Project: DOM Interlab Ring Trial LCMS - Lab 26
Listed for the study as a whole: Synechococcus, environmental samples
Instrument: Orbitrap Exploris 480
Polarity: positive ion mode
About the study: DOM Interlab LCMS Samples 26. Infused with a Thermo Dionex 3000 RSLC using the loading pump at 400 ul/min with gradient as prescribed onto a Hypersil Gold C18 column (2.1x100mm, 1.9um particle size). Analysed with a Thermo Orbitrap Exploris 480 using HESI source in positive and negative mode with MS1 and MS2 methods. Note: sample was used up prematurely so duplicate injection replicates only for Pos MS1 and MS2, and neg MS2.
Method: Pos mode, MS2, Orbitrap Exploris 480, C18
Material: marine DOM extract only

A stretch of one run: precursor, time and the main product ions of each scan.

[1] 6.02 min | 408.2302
185.1325:5 202.0777:100 203.0817:19 316.1198:5 334.1317:6 334.1641:6 348.1471:10 358.1341:8 373.1283:5 373.1636:6 376.1426:19 376.1780:10 390.1596:11 390.1926:12 390.2266:7 391.1399:6 391.1760:5 408.2322:93

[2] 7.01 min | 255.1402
91.0324:3 198.0808:65 199.0850:100 202.0777:10

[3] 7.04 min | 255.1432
91.0325:2 195.1016:4 195.1171:1 198.0808:37 199.0850:58 202.0777:21 203.0820:4 205.1223:1 223.0968:2 223.1332:2 255.1471:100

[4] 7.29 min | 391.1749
202.0777:47 203.0840:8 253.1230:4 267.1379:6 271.1323:6 285.1487:8 295.1331:4 299.1277:5 313.1431:7 327.1596:5 331.1527:9 337.1762:10 345.1700:6 355.1882:4 359.1483:9 373.1629:7 373.1978:7 391.1727:100

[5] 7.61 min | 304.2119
59.0317:3 61.0838:3 71.0492:3 106.0591:3 107.0854:4 173.1326:7 182.1179:3 191.1433:10 195.1012:3 202.0777:100 203.0832:19 203.1271:3 209.1540:4 223.1688:13 262.0708:7

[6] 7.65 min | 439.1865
109.0651:5 123.0802:6 135.0805:7 167.0707:6 202.0777:100 203.0843:19 243.1131:8 319.1524:5 323.1391:38 329.1379:6 337.1547:9 361.1534:18 365.1495:88 389.1529:9 397.1759:47 407.1599:20 421.1758:22 439.1905:60

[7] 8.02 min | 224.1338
105.9740:1 108.0730:1 148.1533:1 155.9747:6 156.9828:5 164.1074:3 164.1155:4 165.0547:3 174.9933:3 177.9567:9 178.9909:2 182.9621:2 192.1102:3 200.9725:20 202.0777:39 203.0827:6 206.1268:2 224.1343:100

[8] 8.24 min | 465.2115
107.0855:4 109.0649:4 133.1018:4 145.1009:4 173.0966:5 193.0853:4 202.0777:100 203.0817:17 215.1080:3 259.1331:3 288.2888:4 373.1671:4 387.1804:5 429.1898:3 433.1848:7 447.2005:5 447.2380:4 465.2103:71

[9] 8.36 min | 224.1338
137.9644:3 149.0236:8 150.0267:16 155.9747:20 156.9826:14 164.1073:4 165.0550:8 174.9933:6 177.9563:15 178.0583:9 178.9909:4 182.9622:4 200.9723:44 202.0777:94 203.0832:15 206.1257:5 206.1627:3 224.1348:100

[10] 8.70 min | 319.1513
165.0546:86 199.1112:3 202.0777:39 203.0820:7 227.1068:3 231.1373:4 245.1164:3 245.1527:4 259.1325:7 259.1689:5 270.1776:4 273.1476:4 273.1842:4 287.1264:5 287.1629:4 301.1423:4 301.1800:5 319.1510:100

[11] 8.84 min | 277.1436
81.0697:5 93.0698:5 107.0854:4 119.0855:5 133.1012:5 149.0233:25 199.1116:5 202.0777:44 203.0819:7 203.1067:100 217.0858:4 217.1225:9 217.1584:5 227.1068:8 245.1175:6 259.1335:8 259.1691:8 277.1416:98

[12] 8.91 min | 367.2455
107.0855:5 109.1013:5 123.0805:6 133.1013:5 137.0573:5 137.0959:4 145.1017:4 159.1163:4 187.1117:5 202.0777:100 203.0834:15 233.1168:4 237.1100:8 289.1805:5 307.1325:5 335.1858:5 349.1798:4 367.2458:94

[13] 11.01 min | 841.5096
202.0777:74 203.0813:12 231.8420:2 313.2738:3 336.7159:2 353.2663:2 377.2666:6 477.7416:3 553.5080:3 579.2805:3 603.2814:8 615.4955:100 616.4931:3 657.5095:4 841.5092:43

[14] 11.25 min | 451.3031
72.8832:1 95.0856:2 109.1012:2 111.0311:1 111.1170:2 121.1013:1 123.1170:2 139.1123:1 202.0777:43 203.0813:7 376.4225:1 387.3633:1 415.3580:4 433.3672:5 443.0002:1 451.3035:100

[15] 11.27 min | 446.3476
97.1012:3 111.0440:4 125.0963:5 129.0821:3 157.1225:4 185.9008:3 189.1123:4 202.0777:100 203.0824:12 203.1275:19 210.8179:3 233.8341:3 252.7954:3 273.2072:4 391.0861:3 396.9435:3 413.7697:3 441.4174:3

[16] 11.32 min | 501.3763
113.0094:3 123.0416:3 123.0803:4 202.0777:100 203.0822:14 407.1351:3 424.2933:3 501.3795:68

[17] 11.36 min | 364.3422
52.0490:3 54.9100:3 73.0033:4 89.0596:16 96.0589:4 110.0552:3 128.9385:3 151.0961:16 164.9358:3 202.0777:100 203.0815:17 205.9700:4 304.2719:4 346.2808:4 347.3150:6

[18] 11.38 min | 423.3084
69.0699:3 109.1011:5 147.0044:3 202.0777:95 203.0816:17 249.1120:3 309.0991:3 357.7679:3 416.3744:3 423.3083:100

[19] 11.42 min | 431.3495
79.9613:3 135.9305:3 156.0135:3 202.0777:89 203.0824:14 253.3048:3 431.3500:100

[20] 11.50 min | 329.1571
123.0416:8 124.9144:4 137.0574:8 165.8794:4 181.0832:7 183.0630:13 197.0785:9 202.0777:100 203.0811:19 232.0847:3 239.0099:3 255.1203:10 288.1430:3 329.1574:45

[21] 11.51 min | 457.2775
102.9003:3 103.0726:3 121.0845:3 123.0417:5 128.0992:4 137.0576:5 157.9250:3 170.8981:3 176.1336:3 191.8669:3 193.0461:3 193.0831:3 202.0777:100 203.0810:20 301.7121:3 357.0212:3 412.3510:3 457.2769:87

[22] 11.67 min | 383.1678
52.9143:3 103.0843:4 121.0620:3 123.0415:14 135.0787:4 137.0577:15 151.8204:3 152.1491:3 181.0828:3 202.0777:100 203.0824:13 237.1087:3 247.3073:3 253.1045:6 253.1426:3 295.1519:5 309.1323:3 383.1681:15

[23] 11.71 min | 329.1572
62.8980:3 96.0321:3 123.0417:5 123.0798:3 137.0573:7 183.0631:5 197.0784:4 202.0777:100 203.0832:11 255.1203:7 329.1566:52

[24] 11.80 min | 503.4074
202.0777:100 203.0813:19 308.7856:4 314.7058:4 321.0544:4 356.1971:4 361.9343:3 415.3919:8 485.3991:9 503.4076:84

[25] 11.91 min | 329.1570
123.0416:8 124.9442:4 137.0572:9 143.1048:3 160.8318:4 181.0834:4 183.0630:9 197.0785:6 202.0777:100 203.0824:17 255.1204:15 266.1815:5 329.1559:39

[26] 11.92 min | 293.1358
123.0417:4 123.0804:8 125.0959:4 136.1092:3 155.9330:3 179.0682:4 198.7653:3 202.0777:90 203.0819:18 235.0943:16 235.1307:9 240.0052:4 270.7540:4 293.1361:100

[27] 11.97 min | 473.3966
59.0605:3 77.0785:3 91.1281:3 101.1010:3 123.0415:5 202.0777:100 203.0825:9 473.3960:89

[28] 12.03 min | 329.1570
57.8933:3 100.9936:3 106.0642:3 123.0417:5 125.8278:3 126.1578:3 137.0576:3 181.0844:4 183.0630:7 197.0786:6 202.0777:100 203.0813:21 246.2542:3 255.1202:12 329.1563:49

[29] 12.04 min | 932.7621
107.9772:3 202.0777:100 203.0809:16 270.3155:95 378.7079:2 450.7875:3 515.2394:3

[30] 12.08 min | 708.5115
116.1371:2 125.8562:2 202.0777:100 203.0812:13 386.4331:3 439.2038:24 495.2658:49 540.0708:3 551.3287:23 607.3919:30 607.4495:4 625.2248:3 663.4531:46 708.5134:3

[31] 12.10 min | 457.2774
123.0417:8 137.0571:4 159.1529:3 202.0777:100 203.0807:16 229.0791:3 254.2907:3 261.2653:3 457.2773:85

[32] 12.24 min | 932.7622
142.8606:3 169.0066:3 202.0777:100 203.0820:14 231.0584:3 259.7153:3 270.3154:44 455.1296:4 612.2550:4 643.1793:3 692.3081:3

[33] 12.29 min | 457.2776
51.9484:3 64.9382:3 123.0416:8 137.0574:6 153.0360:5 153.0777:4 153.1160:3 181.0835:3 202.0777:100 203.0817:16 348.4133:4 457.2778:72

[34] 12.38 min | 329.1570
80.0235:4 86.9472:3 115.1578:3 123.0419:4 137.0573:4 183.0636:4 197.0786:6 202.0777:100 203.0811:17 255.1208:14 329.1559:47

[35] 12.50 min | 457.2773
72.9036:3 122.9991:3 123.0419:7 137.0573:5 181.0842:3 195.2343:2 199.9667:3 202.0777:100 203.0804:14 219.2242:2 224.9247:3 235.1291:3 436.3671:3 457.2769:82

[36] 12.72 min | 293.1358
65.9818:3 109.1012:3 123.0412:4 123.0804:4 179.0681:5 202.0777:100 203.0803:14 205.1561:3 233.1152:5 235.0942:14 235.1307:9 293.1360:95

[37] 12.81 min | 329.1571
52.0308:3 54.9985:3 58.0242:3 94.9495:3 104.0162:3 123.0418:7 137.0574:9 181.0835:6 183.0627:12 197.0785:6 202.0777:100 203.0828:11 255.1200:16 329.1573:64

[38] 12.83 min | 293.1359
78.0199:2 123.0416:3 123.0807:4 163.0727:3 202.0777:81 203.0812:14 205.1562:3 233.1158:5 235.0947:11 235.1307:5 293.1361:100

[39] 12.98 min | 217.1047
80.9478:11 90.9767:3 125.9506:1 151.8265:1 175.1117:1 177.8727:1 202.0777:44 203.0822:7 217.1046:100

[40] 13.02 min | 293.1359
109.0647:2 109.1010:3 123.0415:3 123.0803:8 137.0960:2 179.0680:4 202.0777:73 203.0806:10 233.1149:4 235.0946:12 235.1310:4 247.1671:3 293.1358:100

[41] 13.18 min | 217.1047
80.9478:13 80.9890:1 85.9740:1 90.9765:4 162.0415:1 202.0777:44 203.0820:5 217.1046:100

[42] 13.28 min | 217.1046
59.8879:1 80.9478:11 90.9766:4 129.1699:1 199.1477:1 202.0777:26 203.0808:5 217.1046:100

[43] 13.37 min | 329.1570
95.0466:3 123.0419:7 125.0206:3 137.0575:9 138.0652:5 142.1206:2 152.8814:3 152.8913:3 181.0841:5 183.0629:7 197.0786:8 202.0777:100 203.0812:18 221.2542:3 222.0980:3 255.1202:10 329.1560:50

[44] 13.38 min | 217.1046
57.0172:1 80.9478:10 84.0464:1 90.9766:5 125.0617:1 202.0777:33 203.0810:6 217.1047:100

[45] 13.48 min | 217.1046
80.9479:11 88.1111:1 90.9766:4 152.9928:1 166.1982:1 202.0777:37 203.0811:6 217.1047:100

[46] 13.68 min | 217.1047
58.9245:1 80.9478:12 90.9766:4 159.1171:2 165.9246:1 173.0546:2 175.1117:1 202.0777:42 203.0814:6 217.1046:100

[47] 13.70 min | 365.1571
78.0890:3 96.0925:3 109.1009:4 111.0441:3 123.0417:4 123.1169:5 193.0834:10 202.0777:100 203.0833:13 207.1005:3 235.1306:3 245.9969:3 251.1266:3 277.1778:4 305.1369:5 307.1520:8 323.9861:3 365.1577:45

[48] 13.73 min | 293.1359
70.9805:2 100.8871:2 123.0800:3 155.0070:2 179.0684:4 199.2422:2 202.0777:67 203.0820:8 205.1562:3 233.1157:3 235.0943:13 235.1310:8 293.1363:100

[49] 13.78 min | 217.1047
80.9479:12 82.9943:1 90.9767:4 139.8891:1 157.1012:1 175.1116:2 202.0777:36 203.0808:6 217.1046:100

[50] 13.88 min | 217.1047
60.0045:1 80.9478:12 90.9766:4 119.8740:1 175.1119:1 202.0777:30 203.0835:4 217.1047:100

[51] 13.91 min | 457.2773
78.9896:2 123.0416:9 137.0571:6 139.0735:3 148.8650:3 173.8877:2 202.0777:77 203.0813:14 237.1089:3 301.1501:2 313.1628:3 415.9462:2 429.1226:2 457.2771:100

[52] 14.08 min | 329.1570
53.9737:3 101.0927:3 123.0416:5 137.0574:8 139.1431:4 142.0846:4 145.1696:4 165.1343:3 181.0838:5 183.0627:9 197.0786:7 202.0777:100 203.0806:21 255.1205:19 324.8207:4 329.1565:61

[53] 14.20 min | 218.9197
84.9597:17 88.9523:5 89.0416:3 113.9638:5 125.9865:5 131.9746:5 136.9313:5 143.9970:5 153.9376:8 154.9900:4 159.0803:5 159.1171:6 162.9209:7 202.0777:100 203.0820:19 206.9298:5

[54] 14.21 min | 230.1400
84.9595:10 101.9519:3 121.8384:3 121.9726:10 144.9887:4 148.0870:7 165.9623:9 178.9341:4 184.0591:3 188.9181:3 188.9786:7 192.9101:4 201.0799:3 202.0777:100 203.0823:16 206.9287:12 224.9391:10 230.1399:96

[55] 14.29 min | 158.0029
78.9969:3 97.0075:11 106.9919:34 120.0236:3 125.0025:100 130.0079:11 148.0184:26 158.0027:13

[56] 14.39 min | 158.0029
78.9969:4 97.0076:11 106.9919:32 120.0236:2 125.0025:100 130.0079:6 148.0185:20 158.0028:11

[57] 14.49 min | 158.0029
97.0075:12 106.9919:20 114.9714:3 120.0236:2 125.0025:100 130.0078:6 148.0184:20 158.0028:12

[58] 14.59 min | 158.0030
97.0076:12 106.9919:20 114.9716:3 125.0025:100 130.0079:5 148.0185:16 158.0028:10

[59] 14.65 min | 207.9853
62.9043:2 82.8669:3 84.9599:7 87.1006:2 90.9975:3 143.9969:4 174.9849:7 184.9091:3 184.9692:99 184.9910:3 202.0777:100 203.0853:18 207.9853:29

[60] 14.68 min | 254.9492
121.9662:10 123.9644:7 128.8647:5 135.0290:3 145.1263:3 169.9333:3 179.1062:3 187.9019:10 195.1013:3 195.1373:4 202.0777:100 203.0833:18 209.1172:3 213.9227:15 223.0969:3 226.9536:3 231.8919:15 236.9390:4

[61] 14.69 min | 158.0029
97.0076:13 106.9919:18 114.9716:3 125.0026:100 130.0079:3 148.0186:11 158.0028:9

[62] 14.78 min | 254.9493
121.1011:5 121.9663:9 123.0802:4 123.9640:6 128.8647:3 135.0803:3 152.9884:3 153.0691:4 187.9018:10 195.1016:5 195.1382:7 202.0777:100 203.0843:21 213.9225:15 223.0962:4 231.8914:8 231.9337:6 254.9493:3

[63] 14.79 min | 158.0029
97.0075:12 106.9919:20 114.9715:4 125.0025:100 130.0079:2 148.0184:8 158.0028:11

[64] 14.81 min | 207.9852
84.9597:6 174.9852:11 184.9693:100 202.0777:90 203.0848:22 207.9848:17

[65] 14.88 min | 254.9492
111.0440:5 121.9662:6 123.9646:9 128.8651:5 167.1065:4 167.1432:4 169.9330:4 177.0908:4 187.9020:9 195.1016:8 195.1380:7 202.0777:100 203.0857:19 209.1176:4 213.9227:19 231.8920:19 231.9337:7 254.9482:4

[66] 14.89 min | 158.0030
97.0075:10 106.9919:19 114.9714:2 125.0025:100 130.0076:2 148.0184:6 158.0028:9

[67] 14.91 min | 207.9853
84.9597:4 90.9446:3 143.9973:3 148.0658:3 173.9135:3 174.9848:7 184.9693:88 202.0777:100 203.0849:18 207.9854:20

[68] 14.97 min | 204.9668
45.9467:3 114.9715:7 132.9823:4 145.0647:4 145.1015:5 159.1169:8 163.1119:4 164.8836:3 176.9718:5 177.0911:4 177.1281:6 187.1120:7 194.8205:3 202.0777:100 203.0837:23

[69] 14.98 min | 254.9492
109.1011:3 121.9659:4 138.1576:3 169.9333:3 187.9021:5 195.1025:4 195.1381:6 202.0777:100 203.0850:19 208.9622:3 213.9229:11 219.1029:3 223.0957:4 231.8917:8 231.9331:5

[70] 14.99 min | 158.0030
97.0076:12 106.9919:20 125.0025:100 148.0186:5 158.0029:9

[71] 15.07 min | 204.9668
95.0853:3 111.8698:3 114.9715:6 125.9061:3 131.0856:3 151.0757:3 159.1169:5 163.1116:4 176.9716:5 187.1125:3 202.0777:100 203.0825:19

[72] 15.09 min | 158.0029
97.0075:11 106.9919:19 114.9716:3 125.0025:100 148.0185:5 158.0029:9

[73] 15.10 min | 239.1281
59.0492:5 101.0599:3 111.0807:4 113.0595:3 123.0806:8 133.1013:5 145.9731:3 151.1120:3 163.0756:7 171.9303:3 179.1065:7 183.8087:3 202.0777:100 203.0845:19 215.9196:9 221.1170:8 221.1539:4 239.1276:23

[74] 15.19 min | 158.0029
97.0076:12 106.9920:18 125.0026:100 148.0186:5 158.0029:10
